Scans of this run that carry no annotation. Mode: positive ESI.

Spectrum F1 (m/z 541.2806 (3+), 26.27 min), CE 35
peak	m/z	Relative intensity (%)
1	456.334	3
2	491.376	16
3	497.813	7
4	509.774	14
5	525.706	10
6	582.894	4
7	679.748	5
8	680.371	5
9	736.253	100
10	736.920	64

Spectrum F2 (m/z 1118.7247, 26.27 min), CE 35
peak	m/z	Relative intensity (%)
1	600.446	16
2	877.453	100
3	935.210	58
4	1100.363	35

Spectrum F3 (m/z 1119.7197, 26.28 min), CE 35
peak	m/z	Relative intensity (%)
1	811.404	100
2	871.393	61
3	1092.715	86

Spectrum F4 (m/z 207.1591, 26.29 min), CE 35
peak	m/z	Relative intensity (%)
1	133.148	48
2	145.090	31
3	151.087	100
4	189.220	3

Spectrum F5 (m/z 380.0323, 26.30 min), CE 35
peak	m/z	Relative intensity (%)
1	311.954	100

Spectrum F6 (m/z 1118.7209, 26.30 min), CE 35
peak	m/z	Relative intensity (%)
1	876.306	78
2	904.367	46
3	1101.320	100

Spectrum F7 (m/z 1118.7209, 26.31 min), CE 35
peak	m/z	Relative intensity (%)
1	619.105	25
2	666.259	100
3	953.370	43
4	1029.239	45

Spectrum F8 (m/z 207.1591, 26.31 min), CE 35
peak	m/z	Relative intensity (%)
1	89.052	22
2	101.076	2
3	133.100	48
4	145.155	33
5	151.054	100
6	189.049	3

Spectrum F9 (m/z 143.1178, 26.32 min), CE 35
peak	m/z	Relative intensity (%)
1	71.017	12
2	83.018	3
3	84.981	3
4	97.063	10
5	99.053	3
6	102.050	54
7	119.989	2
8	125.100	100
9	126.036	3
10	134.091	6

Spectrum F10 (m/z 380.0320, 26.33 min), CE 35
peak	m/z	Relative intensity (%)
1	311.933	100

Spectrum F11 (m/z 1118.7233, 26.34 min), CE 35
peak	m/z	Relative intensity (%)
1	588.288	90
2	844.411	100
3	992.588	64

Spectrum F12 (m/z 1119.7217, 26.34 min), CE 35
peak	m/z	Relative intensity (%)
1	665.600	73
2	795.078	25
3	910.630	100
4	957.684	43

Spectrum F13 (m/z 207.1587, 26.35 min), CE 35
peak	m/z	Relative intensity (%)
1	89.068	23
2	119.060	2
3	133.105	50
4	145.124	36
5	151.065	100
6	189.158	3
7	191.072	2

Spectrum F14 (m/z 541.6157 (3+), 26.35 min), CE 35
peak	m/z	Relative intensity (%)
1	491.508	12
2	497.966	2
3	509.842	10
4	525.816	7
5	680.190	3
6	736.728	100
7	737.450	8

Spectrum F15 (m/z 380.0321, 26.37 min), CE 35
peak	m/z	Relative intensity (%)
1	311.888	100

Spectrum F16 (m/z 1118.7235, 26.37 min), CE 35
peak	m/z	Relative intensity (%)
1	566.226	37
2	872.517	98
3	956.403	74
4	1014.599	74
5	1015.289	59
6	1086.057	100
7	1100.573	73

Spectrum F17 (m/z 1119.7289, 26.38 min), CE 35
peak	m/z	Relative intensity (%)
1	534.819	31
2	794.949	31
3	1083.699	100

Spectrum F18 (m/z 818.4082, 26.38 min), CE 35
peak	m/z	Relative intensity (%)
1	308.227	5
2	455.171	5
3	472.266	9
4	571.232	8
5	642.371	5
6	666.004	20
7	680.053	49
8	687.597	7
9	722.490	18
10	727.482	5
11	736.531	70
12	744.245	17
13	777.738	46
14	778.400	14
15	786.591	100
16	800.741	8
17	801.367	10
18	808.390	9

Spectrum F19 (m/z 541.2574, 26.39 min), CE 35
peak	m/z	Relative intensity (%)
1	404.857	4
2	453.741	2
3	456.254	15
4	474.758	4
5	481.885	11
6	482.557	3
7	489.242	3
8	491.363	100
9	492.259	4
10	495.393	3
11	497.733	25
12	498.421	3
13	509.765	88
14	519.581	3
15	520.233	3
16	525.353	49
17	526.014	17
18	529.088	11

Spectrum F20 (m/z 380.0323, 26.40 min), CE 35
peak	m/z	Relative intensity (%)
1	311.970	100

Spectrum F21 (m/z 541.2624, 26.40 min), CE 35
peak	m/z	Relative intensity (%)
1	404.697	6
2	407.140	3
3	456.283	10
4	474.819	12
5	482.053	9
6	483.820	6
7	485.917	2
8	489.422	8
9	491.380	100
10	492.547	3
11	497.882	35
12	509.727	70
13	525.549	47
14	529.209	7
15	533.315	3

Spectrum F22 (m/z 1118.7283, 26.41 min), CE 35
peak	m/z	Relative intensity (%)
1	665.463	29
2	938.548	100

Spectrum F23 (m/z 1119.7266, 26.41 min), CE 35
peak	m/z	Relative intensity (%)
1	491.931	60
2	535.373	88
3	830.106	71
4	881.764	90
5	891.527	100
6	989.240	72

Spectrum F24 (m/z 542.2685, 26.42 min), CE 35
peak	m/z	Relative intensity (%)
1	293.947	14
2	396.150	15
3	404.808	18
4	413.237	31
5	448.774	15
6	454.364	17
7	458.234	20
8	474.035	22
9	482.887	57
10	483.850	29
11	491.593	22
12	492.207	100
13	499.565	25
14	509.779	14
15	510.804	51
16	525.850	65
17	526.555	50
18	530.536	14

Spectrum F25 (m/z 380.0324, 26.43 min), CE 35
peak	m/z	Relative intensity (%)
1	311.943	100

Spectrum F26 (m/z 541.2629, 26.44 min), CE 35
peak	m/z	Relative intensity (%)
1	404.721	5
2	405.386	5
3	453.740	9
4	456.305	14
5	474.566	6
6	475.446	4
7	482.074	21
8	491.395	100
9	492.151	4
10	497.723	35
11	498.336	14
12	504.250	5
13	509.711	83
14	510.478	3
15	519.374	4
16	524.492	8
17	525.731	61
18	529.655	4

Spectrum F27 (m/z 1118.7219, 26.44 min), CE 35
peak	m/z	Relative intensity (%)
1	485.667	63
2	666.179	100
3	680.926	44
4	1100.615	45

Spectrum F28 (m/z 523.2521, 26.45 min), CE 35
peak	m/z	Relative intensity (%)
1	173.182	6
2	177.215	15
3	229.178	14
4	251.141	9
5	257.303	5
6	275.137	100
7	331.000	11
8	432.955	13
9	443.237	12
10	460.851	9
11	463.205	7
12	476.974	9
13	481.976	9
14	486.790	6
15	491.171	5
16	505.057	54
17	507.175	8
18	514.327	6

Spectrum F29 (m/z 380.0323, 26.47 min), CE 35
peak	m/z	Relative intensity (%)
1	311.944	100

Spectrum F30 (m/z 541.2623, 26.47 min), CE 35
peak	m/z	Relative intensity (%)
1	404.917	8
2	406.869	4
3	453.771	3
4	456.205	13
5	482.110	10
6	491.314	100
7	492.703	3
8	497.926	33
9	509.687	77
10	510.553	3
11	519.753	5
12	523.151	4
13	524.671	9
14	525.624	48
15	529.374	4

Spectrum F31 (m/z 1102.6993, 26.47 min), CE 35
peak	m/z	Relative intensity (%)
1	339.305	9
2	485.269	12
3	486.253	13
4	487.288	6
5	504.251	6
6	599.271	4
7	607.469	4
8	608.460	5
9	647.350	13
10	648.315	33
11	665.184	61
12	666.306	100
13	892.403	10
14	893.397	9
15	971.259	7
16	989.411	8
17	1044.420	28
18	1084.506	38

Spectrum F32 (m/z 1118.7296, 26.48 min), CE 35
peak	m/z	Relative intensity (%)
1	666.106	100
2	977.255	39
3	1082.494	71
4	1100.594	36

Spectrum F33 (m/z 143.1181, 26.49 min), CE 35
peak	m/z	Relative intensity (%)
1	69.056	3
2	71.089	4
3	97.133	11
4	98.894	3
5	101.989	49
6	115.118	4
7	125.016	100
8	134.126	3

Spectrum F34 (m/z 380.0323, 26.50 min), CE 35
peak	m/z	Relative intensity (%)
1	311.965	100

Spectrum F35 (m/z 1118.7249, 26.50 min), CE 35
peak	m/z	Relative intensity (%)
1	665.183	100
2	810.666	87
3	979.357	88

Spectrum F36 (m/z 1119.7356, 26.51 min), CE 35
peak	m/z	Relative intensity (%)
1	485.367	27
2	503.803	15
3	827.597	32
4	992.920	100
5	1004.095	76
6	1006.586	33
7	1018.813	24

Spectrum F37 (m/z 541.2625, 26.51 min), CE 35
peak	m/z	Relative intensity (%)
1	404.884	9
2	453.753	6
3	456.243	16
4	474.664	3
5	475.304	2
6	481.946	7
7	483.706	5
8	489.404	2
9	491.329	100
10	497.743	32
11	498.460	7
12	510.762	2
13	519.426	10
14	524.773	7
15	525.625	45
16	533.268	3

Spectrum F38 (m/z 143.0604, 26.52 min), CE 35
peak	m/z	Relative intensity (%)
1	71.057	10
2	83.041	4
3	97.112	9
4	98.969	3
5	102.077	43
6	120.091	5
7	125.099	100
8	126.140	3
9	133.984	7

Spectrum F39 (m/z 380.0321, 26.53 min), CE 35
peak	m/z	Relative intensity (%)
1	311.904	100

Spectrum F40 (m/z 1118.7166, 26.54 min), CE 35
peak	m/z	Relative intensity (%)
1	1034.431	100

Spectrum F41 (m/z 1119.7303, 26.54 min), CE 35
peak	m/z	Relative intensity (%)
1	485.419	100

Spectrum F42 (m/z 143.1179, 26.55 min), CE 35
peak	m/z	Relative intensity (%)
1	71.063	6
2	80.995	2
3	99.135	2
4	102.022	59
5	115.105	7
6	125.046	100
7	134.147	5

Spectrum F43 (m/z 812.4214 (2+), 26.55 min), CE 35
peak	m/z	Relative intensity (%)
1	666.572	10
2	667.398	12
3	680.557	35
4	681.313	31
5	681.988	7
6	723.124	10
7	724.040	12
8	736.814	26
9	737.717	100
10	738.445	16
11	789.394	29
12	794.633	16
13	1066.481	6
14	1067.543	6
15	1165.480	10
16	1166.478	12
17	1167.557	11
18	1223.517	6

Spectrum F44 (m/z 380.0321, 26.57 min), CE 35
peak	m/z	Relative intensity (%)
1	311.903	100

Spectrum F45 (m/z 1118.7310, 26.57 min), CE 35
peak	m/z	Relative intensity (%)
1	664.372	100
2	667.667	82
3	884.589	46
4	1087.623	77

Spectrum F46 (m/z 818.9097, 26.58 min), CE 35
peak	m/z	Relative intensity (%)
1	472.221	13
2	666.050	26
3	680.044	76
4	687.864	13
5	722.273	13
6	722.992	10
7	736.563	100
8	737.391	22
9	744.313	18
10	745.055	9
11	777.745	40
12	778.524	43
13	786.332	94
14	787.052	75
15	800.676	14
16	801.308	23
17	808.414	10
18	809.648	11

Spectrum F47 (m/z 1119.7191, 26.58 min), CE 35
peak	m/z	Relative intensity (%)
1	905.492	43
2	981.773	100
3	1050.978	42

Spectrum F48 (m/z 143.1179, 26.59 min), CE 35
peak	m/z	Relative intensity (%)
1	71.082	5
2	83.033	2
3	97.040	14
4	98.900	3
5	102.014	54
6	115.045	4
7	120.081	3
8	125.031	100
9	134.032	2

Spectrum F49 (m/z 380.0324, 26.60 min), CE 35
peak	m/z	Relative intensity (%)
1	311.963	100

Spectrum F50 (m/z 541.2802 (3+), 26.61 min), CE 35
peak	m/z	Relative intensity (%)
1	491.323	13
2	497.874	4
3	509.709	9
4	525.791	6
5	582.685	2
6	679.967	5
7	736.492	100

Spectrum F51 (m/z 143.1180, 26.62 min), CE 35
peak	m/z	Relative intensity (%)
1	99.057	4
2	100.091	2
3	101.963	57
4	107.038	7
5	119.979	4
6	122.015	6
7	125.121	100

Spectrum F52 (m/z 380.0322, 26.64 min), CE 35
peak	m/z	Relative intensity (%)
1	311.905	100

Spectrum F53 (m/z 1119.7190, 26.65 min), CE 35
peak	m/z	Relative intensity (%)
1	891.229	100
2	971.391	49
3	1000.638	19
4	1046.975	40
5	1101.558	26

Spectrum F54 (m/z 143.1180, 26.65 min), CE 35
peak	m/z	Relative intensity (%)
1	71.035	7
2	99.085	3
3	101.973	59
4	119.993	2
5	125.098	100
6	126.141	4
7	134.135	4

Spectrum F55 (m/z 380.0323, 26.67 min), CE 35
peak	m/z	Relative intensity (%)
1	311.987	100

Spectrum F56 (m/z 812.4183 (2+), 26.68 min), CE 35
peak	m/z	Relative intensity (%)
1	666.556	10
2	667.381	10
3	680.246	15
4	681.152	51
5	681.918	10
6	723.185	7
7	723.986	13
8	737.055	56
9	737.898	100
10	789.444	35
11	794.286	8
12	795.027	11
13	803.192	7
14	1067.522	6
15	1165.563	8
16	1166.545	15
17	1167.509	12
18	1224.440	6

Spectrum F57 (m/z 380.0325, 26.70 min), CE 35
peak	m/z	Relative intensity (%)
1	311.915	100

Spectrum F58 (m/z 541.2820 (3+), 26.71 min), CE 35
peak	m/z	Relative intensity (%)
1	491.336	12
2	497.856	3
3	509.701	9
4	525.668	4
5	582.697	2
6	680.037	5
7	736.514	100

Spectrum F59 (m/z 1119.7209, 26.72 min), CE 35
peak	m/z	Relative intensity (%)
1	662.014	37
2	733.763	57
3	1016.176	100

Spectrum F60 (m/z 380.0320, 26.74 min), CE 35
peak	m/z	Relative intensity (%)
1	311.916	100

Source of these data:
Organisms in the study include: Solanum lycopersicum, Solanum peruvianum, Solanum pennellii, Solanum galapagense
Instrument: LTQ-FT (Thermo Fisher Scientific)
Run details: cultivar: Furikoma; tissue: fruit; organism: Solanum lycopersicum
Project: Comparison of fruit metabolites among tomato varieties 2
